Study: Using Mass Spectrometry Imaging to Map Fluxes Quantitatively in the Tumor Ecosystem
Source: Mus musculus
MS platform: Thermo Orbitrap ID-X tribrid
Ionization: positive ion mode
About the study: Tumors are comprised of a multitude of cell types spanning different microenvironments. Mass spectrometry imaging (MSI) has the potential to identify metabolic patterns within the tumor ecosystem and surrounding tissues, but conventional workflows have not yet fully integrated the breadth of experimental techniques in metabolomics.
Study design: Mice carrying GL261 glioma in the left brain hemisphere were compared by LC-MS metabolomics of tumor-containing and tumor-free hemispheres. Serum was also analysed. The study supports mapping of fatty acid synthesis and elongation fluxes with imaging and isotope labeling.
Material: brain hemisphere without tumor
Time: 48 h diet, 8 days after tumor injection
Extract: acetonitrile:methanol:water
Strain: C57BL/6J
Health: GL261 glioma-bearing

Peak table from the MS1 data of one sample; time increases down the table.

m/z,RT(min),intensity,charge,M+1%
119.070,2.10,2.3e3,-,-
304.211,2.10,2.2e3,-,-
667.589,2.10,2.2e3,-,-
190.067,2.10,2.2e3,-,-
444.332,2.13,2.0e4,1,22
246.166,2.13,1.3e4,-,-
400.306,2.13,1.2e4,1,18
93.045,2.13,8.6e3,-,-
252.109,2.13,7.9e3,-,-
615.458,2.13,6.5e3,-,-
86.060,2.13,6.2e3,-,-
111.055,2.13,5.8e3,-,-
380.337,2.13,5.7e3,-,-
708.489,2.13,4.4e3,-,-
96.044,2.13,4.0e3,-,-
420.332,2.13,3.5e3,-,-
352.321,2.13,3.4e3,-,-
356.279,2.13,3.3e3,-,-
383.279,2.13,3.3e3,-,-
302.196,2.13,2.9e3,-,-
652.571,2.13,2.7e3,-,-
84.044,2.13,2.4e3,-,-
572.434,2.13,2.3e3,-,-
488.358,2.16,1.8e4,1,34
226.180,2.16,1.4e4,1,15
620.437,2.16,8.8e3,-,-
83.060,2.16,8.2e3,-,-
512.416,2.16,6.5e3,-,-
283.129,2.16,6.1e3,-,-
131.118,2.16,5.3e3,-,-
162.076,2.16,4.9e3,-,-
72.081,2.16,4.2e3,-,-
137.046,2.16,4.1e3,-,-
149.060,2.16,3.8e3,-,-
142.086,2.16,3.7e3,-,-
296.258,2.16,2.9e3,-,-
149.023,2.16,2.9e3,-,-
408.368,2.16,2.7e3,-,-
188.038,2.16,2.5e3,-,-
189.087,2.16,2.2e3,-,-
127.073,2.19,3.1e4,-,-
532.385,2.19,1.7e4,1,24
132.056,2.19,1.4e4,-,-
576.411,2.19,1.4e4,1,35
141.065,2.19,1.1e4,-,-
424.363,2.19,9.6e3,-,-
468.390,2.19,8.7e3,1,36
664.463,2.19,5.3e3,1,65
75.010,2.19,4.5e3,-,-
600.468,2.19,4.4e3,-,-
113.035,2.19,4.4e3,-,-
790.558,2.19,3.3e3,-,-
129.066,2.19,3.2e3,-,-
336.311,2.19,3.0e3,-,-
77.026,2.19,2.7e3,-,-
423.183,2.19,2.4e3,-,-
198.185,2.19,2.4e3,-,-
275.258,2.19,2.2e3,-,-
123.100,2.22,9.5e3,-,-
123.080,2.22,6.4e3,-,-
108.068,2.22,6.2e3,-,-
244.191,2.22,6.2e3,-,-
88.076,2.22,6.1e3,-,-
118.123,2.22,6.0e3,-,-
319.284,2.22,5.7e3,-,-
114.055,2.22,5.5e3,-,-
151.096,2.22,5.2e3,-,-
113.107,2.22,5.0e3,-,-
152.082,2.22,3.8e3,-,-
132.065,2.22,3.6e3,-,-
204.089,2.22,3.1e3,-,-
214.253,2.22,3.0e3,-,-
692.602,2.22,2.3e3,-,-
104.071,2.25,4.4e4,-,-
100.076,2.25,7.5e3,-,-
116.037,2.25,5.8e3,-,-
163.075,2.25,5.1e3,-,-
452.394,2.25,2.7e3,-,-
98.060,2.25,2.5e3,-,-
151.061,2.28,8.5e3,-,-
90.021,2.28,7.4e3,-,-
203.055,2.28,4.5e3,-,-
476.306,2.28,4.4e3,-,-
154.061,2.28,4.3e3,-,-
141.113,2.28,3.9e3,-,-
97.065,2.28,3.5e3,-,-
128.082,2.28,2.8e3,-,-
115.087,2.28,2.7e3,-,-
797.588,2.28,2.6e3,-,-
124.075,2.28,2.3e3,-,-
141.066,2.32,4.8e4,-,-
155.034,2.32,1.2e4,-,-
432.280,2.32,6.8e3,-,-
82.048,2.32,5.7e3,-,-
86.096,2.32,4.9e3,-,-
344.228,2.32,4.5e3,-,-
318.279,2.32,4.1e3,-,-
245.149,2.32,3.1e3,-,-
113.071,2.32,2.7e3,-,-
255.145,2.32,2.6e3,-,-
391.961,2.35,3.1e3,-,-
95.060,2.38,2.3e4,-,-
83.060,2.38,9.5e3,-,-
189.039,2.38,7.5e3,-,-
80.045,2.38,6.8e3,-,-
214.253,2.38,5.5e3,-,-
326.196,2.38,4.4e3,-,-
129.102,2.38,4.0e3,-,-
246.145,2.38,3.7e3,-,-
573.912,2.38,3.5e3,-,-
75.010,2.38,3.4e3,-,-
97.028,2.38,3.3e3,-,-
244.154,2.38,3.0e3,-,-
474.893,2.38,2.7e3,-,-
170.092,2.38,2.2e3,-,-
469.938,2.41,9.0e3,-,-
100.076,2.41,7.7e3,-,-
90.021,2.41,7.1e3,-,-
88.076,2.41,4.1e3,-,-
183.028,2.41,3.1e3,-,-
113.060,2.41,2.8e3,-,-
651.889,2.41,2.6e3,-,-
107.060,2.44,8.1e3,-,-
142.069,2.44,4.4e3,-,-
109.076,2.44,2.7e3,-,-
137.065,2.48,3.9e4,-,-
138.091,2.48,2.2e4,-,-
106.053,2.48,1.9e4,-,-
213.098,2.51,3.4e4,-,-
214.091,2.51,1.9e4,-,-
93.045,2.51,1.5e4,-,-
753.563,2.51,1.2e4,-,-
118.086,2.51,1.2e4,-,-
616.176,2.51,8.3e3,-,-
388.254,2.51,7.7e3,-,-
88.112,2.54,2.0e4,-,-
377.145,2.54,1.4e4,-,-
194.085,2.57,4.5e4,-,-
146.980,2.57,2.7e4,-,-
371.081,2.57,2.2e4,-,-
468.065,2.57,1.9e4,-,-
223.021,2.57,1.6e4,-,-
121.086,2.57,1.5e4,-,-
74.097,2.57,1.3e4,-,-
137.046,2.57,1.2e4,-,-
136.058,2.60,5.1e4,-,-
346.081,2.60,4.6e4,-,-
449.059,2.60,2.9e4,-,-
472.037,2.60,2.8e4,-,-
461.181,2.60,2.7e4,-,-
725.138,2.60,2.4e4,-,-
106.052,2.60,2.3e4,-,-
202.180,2.60,2.2e4,-,-
688.210,2.60,2.2e4,-,-
183.029,2.60,2.0e4,-,-
227.175,2.60,2.0e4,-,-
294.100,2.60,1.7e4,-,-
203.085,2.60,1.5e4,-,-
330.026,2.60,1.3e4,-,-
112.050,2.60,1.3e4,-,-
114.090,2.60,1.3e4,-,-
104.070,2.60,1.2e4,-,-
89.060,2.60,1.1e4,-,-
158.154,2.60,9.8e3,-,-
272.097,2.63,3.6e4,-,-
232.151,2.63,2.5e4,-,-
268.083,2.63,2.5e4,-,-
201.036,2.63,2.5e4,-,-
123.100,2.63,1.6e4,-,-
121.966,2.63,1.3e4,-,-
118.065,2.63,9.4e3,-,-
67.276,2.66,1.4e4,-,-
103.075,2.66,1.0e4,-,-
528.033,2.69,4.0e4,-,-
118.123,2.69,1.3e4,-,-
195.123,2.69,1.2e4,-,-
666.586,2.69,9.6e3,-,-
130.086,2.69,8.2e3,-,-
116.037,2.69,7.9e3,-,-
130.159,2.72,3.0e4,-,-
138.091,2.72,2.5e4,-,-
133.063,2.72,1.9e4,-,-
145.133,2.72,1.8e4,-,-
90.091,2.72,1.6e4,-,-
199.180,2.72,1.4e4,-,-
527.036,2.72,1.3e4,-,-
104.037,2.75,4.7e4,-,-
80.049,2.75,4.2e4,-,-
194.085,2.75,3.5e4,-,-
150.112,2.75,2.3e4,-,-
132.056,2.75,2.1e4,-,-
360.362,2.75,1.9e4,-,-
116.143,2.75,1.6e4,-,-
109.051,2.75,1.1e4,-,-
661.199,2.78,1.3e4,-,-
82.048,2.78,9.3e3,-,-
108.068,2.78,4.8e3,-,-
93.040,2.84,3.3e4,-,-
290.086,2.84,9.7e3,-,-
132.102,2.84,8.8e3,-,-
